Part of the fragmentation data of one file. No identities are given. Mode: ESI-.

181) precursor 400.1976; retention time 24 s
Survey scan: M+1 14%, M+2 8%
397.226;100
325.144;4
311.124;3
297.107;2
283.096;3
239.074;4
198.031;2
197.027;4
184.021;2
183.009;21
170.001;3

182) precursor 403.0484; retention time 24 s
386.024;90
341.190;5
323.047;10
315.042;5
314.003;13
297.005;12
295.991;92
284.000;8
271.024;9
270.014;18
269.008;100
258.011;16
257.008;33
255.997;20
242.026;11
241.014;24
229.014;19
213.021;22

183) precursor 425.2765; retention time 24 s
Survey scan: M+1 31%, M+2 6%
341.198;17
340.199;23
96.958;100

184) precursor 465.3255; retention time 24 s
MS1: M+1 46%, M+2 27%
425.258;100
385.108;2
381.227;3
340.202;2
96.957;4

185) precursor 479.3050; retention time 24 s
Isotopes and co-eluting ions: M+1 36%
477.792;13
465.287;33
465.129;13
417.209;13
399.127;13
399.018;13
397.217;43
339.202;20
265.150;13
253.210;7
242.995;7
241.004;20
237.093;7
210.991;26
126.903;7
116.928;7
98.954;7
96.958;100

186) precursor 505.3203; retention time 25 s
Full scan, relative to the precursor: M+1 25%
479.280;76
479.086;19
443.315;29
433.315;19
425.302;29
425.111;29
405.294;19
399.138;19
371.283;19
355.198;19
339.205;63
325.175;19
241.008;38
221.087;10
210.987;19
126.904;100
96.956;29
79.958;10

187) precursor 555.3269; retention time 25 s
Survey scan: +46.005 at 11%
505.304;100
505.051;50
475.344;100
397.145;50
341.190;25
340.210;50
339.202;50
325.182;50
311.156;25
267.021;25
265.141;25
244.971;25
240.997;100
211.000;25
192.981;50
126.896;25
96.964;50
61.988;25

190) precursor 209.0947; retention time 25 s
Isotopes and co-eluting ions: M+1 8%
126.906;8
96.960;100
95.950;3
79.956;12

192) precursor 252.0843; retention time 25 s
188.118;3
172.086;4
126.131;3
123.046;4
96.960;4
79.956;100

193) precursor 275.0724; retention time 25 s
96.960;100
79.956;3

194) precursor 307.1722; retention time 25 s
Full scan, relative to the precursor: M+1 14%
275.065;5
227.110;3
96.958;100
80.963;3
79.961;2

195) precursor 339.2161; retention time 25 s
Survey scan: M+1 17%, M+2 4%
339.220;100
197.027;2
183.012;76
170.003;2

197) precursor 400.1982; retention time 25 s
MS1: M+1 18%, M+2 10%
397.226;100
337.174;5
325.149;3
311.161;11
297.116;5
283.094;2
253.089;2
239.070;4
225.058;2
211.042;2
198.037;4
197.031;3
184.016;4
183.012;19
96.961;4

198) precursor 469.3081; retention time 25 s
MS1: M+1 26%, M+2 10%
441.302;7
425.305;6
400.226;3
397.304;6
381.309;17
369.314;55
341.198;13
340.197;3
339.194;3
325.180;100
311.171;3
241.004;3
96.958;12

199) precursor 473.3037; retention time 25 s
469.282;100
441.305;3
393.078;3
381.312;4
369.314;19
341.195;3
339.187;7
339.050;3
326.171;3
325.185;29
241.995;3
241.004;6
96.960;7
79.955;3

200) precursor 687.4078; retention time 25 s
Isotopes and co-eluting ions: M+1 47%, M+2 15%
685.235;3
473.281;14
473.143;3
339.197;100
329.176;3
325.180;68

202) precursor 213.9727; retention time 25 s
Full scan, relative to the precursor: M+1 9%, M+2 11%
150.002;8
134.005;100
79.957;3
57.975;13

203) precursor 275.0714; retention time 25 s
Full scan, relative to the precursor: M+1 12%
134.006;3
96.960;100

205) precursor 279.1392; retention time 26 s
199.082;3
181.065;5
96.958;100
80.918;34
79.960;10
78.919;36

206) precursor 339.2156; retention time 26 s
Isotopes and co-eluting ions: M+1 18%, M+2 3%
339.213;100
198.033;1
197.025;2
184.019;3
183.012;43
170.003;1

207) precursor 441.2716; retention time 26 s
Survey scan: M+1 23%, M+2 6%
339.200;100
183.010;6
96.960;3

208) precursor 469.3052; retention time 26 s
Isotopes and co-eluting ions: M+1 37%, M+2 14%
441.249;100
425.299;3
381.309;7
369.314;20
341.201;5
339.189;3
325.180;71
241.004;6
96.960;6

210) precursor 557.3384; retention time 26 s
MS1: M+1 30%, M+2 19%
555.586;7
485.279;100
477.359;3
475.145;7
341.138;3
339.207;7
327.182;7
325.195;3
312.166;3
311.178;7
297.979;3
242.995;7
241.999;7
240.997;56
193.036;3
96.961;3
80.966;3
79.957;10

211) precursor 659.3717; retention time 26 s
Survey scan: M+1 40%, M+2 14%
657.278;5
557.310;22
339.197;19
325.182;100
311.166;98
297.153;12
240.999;5

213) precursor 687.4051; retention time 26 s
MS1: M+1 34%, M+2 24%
673.350;62
656.183;4
353.214;6
339.197;100
325.182;65
311.168;10

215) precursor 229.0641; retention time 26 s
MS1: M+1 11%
149.101;2
96.961;100
79.957;6

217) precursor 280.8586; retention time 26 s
237.054;4
224.020;3
223.012;3
208.998;3
201.090;4
198.918;3
185.996;3
183.085;3
170.924;3
98.960;3
96.960;84
80.916;46
79.957;4
41.998;100

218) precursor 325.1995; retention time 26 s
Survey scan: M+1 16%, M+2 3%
325.198;100
198.033;1
197.025;2
184.019;7
183.012;35

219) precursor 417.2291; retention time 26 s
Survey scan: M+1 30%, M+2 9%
325.185;100
183.010;7

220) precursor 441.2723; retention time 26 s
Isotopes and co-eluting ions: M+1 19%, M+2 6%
417.206;100
313.165;15
297.145;66
241.001;28
96.961;65

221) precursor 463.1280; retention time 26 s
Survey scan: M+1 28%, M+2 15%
441.249;100
297.153;3
240.997;33
96.960;27

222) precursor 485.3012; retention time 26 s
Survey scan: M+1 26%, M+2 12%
463.098;19
385.312;71
240.999;100
96.960;70

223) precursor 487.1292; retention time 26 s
485.273;100
485.094;2
387.318;2
325.175;2
311.168;3
242.991;3
241.001;50
166.963;2
96.960;15

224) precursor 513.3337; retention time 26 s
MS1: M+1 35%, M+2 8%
511.721;14
487.272;59
487.114;27
451.119;9
339.189;9
325.187;9
311.168;9
243.008;9
241.001;100
96.960;42

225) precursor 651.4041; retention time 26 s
513.308;47
513.127;6
353.182;8
339.194;92
325.187;100
311.163;88
297.155;3

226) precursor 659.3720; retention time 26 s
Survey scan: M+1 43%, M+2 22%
339.197;35
325.175;100
312.168;4
311.171;83
297.150;17
240.999;4

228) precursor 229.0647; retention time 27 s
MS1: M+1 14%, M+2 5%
96.961;100
79.957;3

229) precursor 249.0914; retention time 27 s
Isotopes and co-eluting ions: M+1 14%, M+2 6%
80.966;100
79.958;4

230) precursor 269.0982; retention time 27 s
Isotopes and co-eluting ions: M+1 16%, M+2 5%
205.121;100
199.003;2
197.999;13
183.987;3
170.005;5
155.987;39
120.022;5
93.033;8
92.027;3
80.968;8
79.957;5

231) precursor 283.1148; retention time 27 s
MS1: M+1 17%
269.080;10
267.090;3
219.142;53
205.131;4
198.027;5
197.029;3
184.023;22
183.010;100
170.001;3
155.985;23
120.024;3
119.051;5
98.954;4
96.963;3
93.036;3
92.027;3
79.956;5
59.015;3

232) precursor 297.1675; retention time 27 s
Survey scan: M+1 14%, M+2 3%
198.035;3
197.025;4
184.019;24
183.012;100

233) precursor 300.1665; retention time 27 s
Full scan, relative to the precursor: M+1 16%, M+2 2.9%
297.153;100
184.021;2
183.012;10

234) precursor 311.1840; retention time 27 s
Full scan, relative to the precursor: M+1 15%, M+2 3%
198.035;3
197.027;5
184.019;26
183.012;100

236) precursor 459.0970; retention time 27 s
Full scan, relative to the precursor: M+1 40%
379.125;3
367.192;3
241.001;100
96.958;34

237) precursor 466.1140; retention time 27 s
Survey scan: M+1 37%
459.075;9
386.126;2
311.166;2
240.999;100
96.958;25

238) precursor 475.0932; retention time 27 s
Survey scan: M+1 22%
466.106;15
394.974;4
393.144;4
386.140;4
339.192;5
325.182;4
311.176;4
275.076;5
243.006;9
242.012;4
241.001;100
233.061;4
223.003;4
205.015;4
188.998;4
126.949;7
119.976;5
96.957;39

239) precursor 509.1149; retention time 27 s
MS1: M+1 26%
475.062;11
463.349;3
429.121;5
395.173;3
339.096;3
281.248;3
275.069;3
241.001;100
233.063;3
179.034;3
96.958;19

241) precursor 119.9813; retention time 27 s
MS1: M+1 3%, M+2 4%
79.958;100

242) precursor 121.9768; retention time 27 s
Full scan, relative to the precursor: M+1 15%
81.954;100
79.957;41

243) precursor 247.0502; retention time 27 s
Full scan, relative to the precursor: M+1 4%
229.024;3
211.038;3
203.009;44
167.082;100
149.071;66
123.052;64
121.029;5
107.064;32
96.958;49
93.033;3
81.954;13
81.048;25
79.956;45
46.997;3

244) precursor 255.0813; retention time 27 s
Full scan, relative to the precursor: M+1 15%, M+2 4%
199.003;2
197.997;5
191.107;100
170.003;3
155.987;37
120.017;5
96.958;2
93.033;9
92.027;3
79.957;13
42.000;3

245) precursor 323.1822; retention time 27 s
255.069;13
209.026;10
191.107;9
183.012;12
96.958;100

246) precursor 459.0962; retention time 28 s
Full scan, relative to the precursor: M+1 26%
379.125;6
323.171;27
241.001;100
96.958;46

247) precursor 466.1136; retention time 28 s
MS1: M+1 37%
459.075;21
386.115;3
297.153;2
242.002;2
241.001;100
166.963;2
96.958;41
79.956;2

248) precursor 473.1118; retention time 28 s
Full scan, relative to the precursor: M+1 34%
466.100;7
429.084;2
393.136;7
319.945;2
297.153;4
273.097;5
241.001;100
231.079;2
96.958;69
80.966;2
79.962;2

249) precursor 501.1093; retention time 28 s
473.287;2
473.088;10
421.121;6
401.303;4
311.166;2
259.073;10
242.997;3
241.004;100
163.040;4
96.960;42
91.054;2
80.966;2
79.957;2

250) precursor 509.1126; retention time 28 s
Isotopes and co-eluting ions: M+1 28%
507.498;2
501.080;7
429.130;3
421.130;3
339.101;2
309.097;3
283.266;2
267.076;3
242.999;4
242.004;3
241.004;100
222.993;2
166.966;2
98.953;2
96.960;31
80.968;2
79.960;2

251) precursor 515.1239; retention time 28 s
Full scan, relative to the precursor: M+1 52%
509.092;5
435.122;3
273.078;2
243.004;3
241.001;100
96.958;21
61.986;7

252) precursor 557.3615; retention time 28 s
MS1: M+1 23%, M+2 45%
555.603;6
515.077;43
513.289;6
499.112;6
459.069;6
311.173;6
243.006;6
241.001;100
96.958;9
79.958;9

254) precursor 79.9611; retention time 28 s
63.957;100

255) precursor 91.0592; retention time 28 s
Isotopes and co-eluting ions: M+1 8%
74.990;75
59.967;100
50.003;21
44.998;21

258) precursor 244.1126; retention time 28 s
187.032;5
178.093;5
164.072;14
150.127;3
136.111;31
120.047;3
116.053;5
109.045;8
108.045;3
106.983;30
99.927;3
96.963;10
95.934;8
92.026;3
81.954;5
80.966;44
79.956;100
61.988;8

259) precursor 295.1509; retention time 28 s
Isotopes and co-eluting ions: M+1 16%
265.086;9
237.058;17
231.175;11
224.056;14
223.041;24
210.033;37
209.028;42
196.015;11
195.015;9
184.019;9
183.012;9
96.958;100
79.958;14
59.014;9

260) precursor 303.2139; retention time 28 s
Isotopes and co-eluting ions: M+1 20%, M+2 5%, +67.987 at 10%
295.133;100
267.099;9
260.051;9
246.034;21
232.028;6
223.077;9
184.021;6
119.987;23
98.961;3
96.957;15
91.058;6
82.957;3
81.950;3
80.966;9
79.956;29
72.977;3
61.989;6
59.016;3

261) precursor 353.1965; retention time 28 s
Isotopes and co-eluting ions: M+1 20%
303.198;15
184.019;31
183.010;100
96.961;8

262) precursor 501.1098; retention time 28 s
473.293;2
457.286;3
429.290;2
421.130;8
413.302;2
401.303;6
353.180;72
259.080;2
242.995;2
241.004;100
240.256;2
183.010;4
166.964;2
163.045;3
96.958;26

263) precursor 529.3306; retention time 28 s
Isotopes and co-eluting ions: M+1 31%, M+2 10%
510.920;8
501.108;10
484.933;15
456.940;15
424.914;9
410.889;7
396.915;21
394.907;41
383.907;33
382.897;100
368.931;8
367.914;14
355.921;15
354.904;40
240.999;66
240.005;8
126.903;13
96.961;16

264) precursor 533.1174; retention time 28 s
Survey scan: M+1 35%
529.303;38
529.102;2
528.931;3
290.957;3
241.001;100
96.960;9

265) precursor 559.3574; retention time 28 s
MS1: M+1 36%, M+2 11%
557.595;16
533.102;81
241.004;100
96.957;16
80.964;26
59.014;16

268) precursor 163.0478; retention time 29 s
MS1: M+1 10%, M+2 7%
118.961;3
117.016;3
109.942;7
101.041;7
95.014;3
91.055;100
87.905;3
79.958;7
78.918;3
72.968;3
62.996;3
61.992;16
59.971;3
59.016;3
51.020;3
48.992;3
44.996;3
43.003;3

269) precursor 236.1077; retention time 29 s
126.128;4
80.964;3
79.957;100

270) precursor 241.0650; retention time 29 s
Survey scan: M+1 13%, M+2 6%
225.024;9
222.991;29
183.010;5
177.092;96
155.985;26
151.008;16
143.034;100
120.017;5
115.003;7
113.024;7
99.045;19
96.960;61
87.009;5
84.021;5
80.966;32
79.953;14
71.048;14
59.015;10

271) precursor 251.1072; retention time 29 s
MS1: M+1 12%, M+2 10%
241.047;11
177.090;6
143.039;6
126.908;6
122.976;6
120.963;100
113.024;6
99.045;9
96.957;52
81.950;3
80.967;14
79.956;85
78.920;6
76.970;52
71.048;6
68.999;3
64.969;3
59.014;3

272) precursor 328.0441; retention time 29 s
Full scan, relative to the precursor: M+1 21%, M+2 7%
248.073;100
79.958;3

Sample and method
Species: Haliotis discus hannai
Mass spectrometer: ABI Sciex 5600 TripleTOF
Study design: Juvenile Pacific abalone were acclimated at 10 °C or 30 °C for 62 days, then exposed to acute 31 °C heat stress. Hepatopancreas metabolomes were compared before and after heat exposure to study metabolic adaptation to heat.
Material: hepatopancreas
Method: negative ion mode, HILIC
Treatment: 31 °C acute heat for 3 hours
Acclimation: 30 °C for 62 days
Sample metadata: heat exposure: group H exposure to 31°C for 3hours
Study: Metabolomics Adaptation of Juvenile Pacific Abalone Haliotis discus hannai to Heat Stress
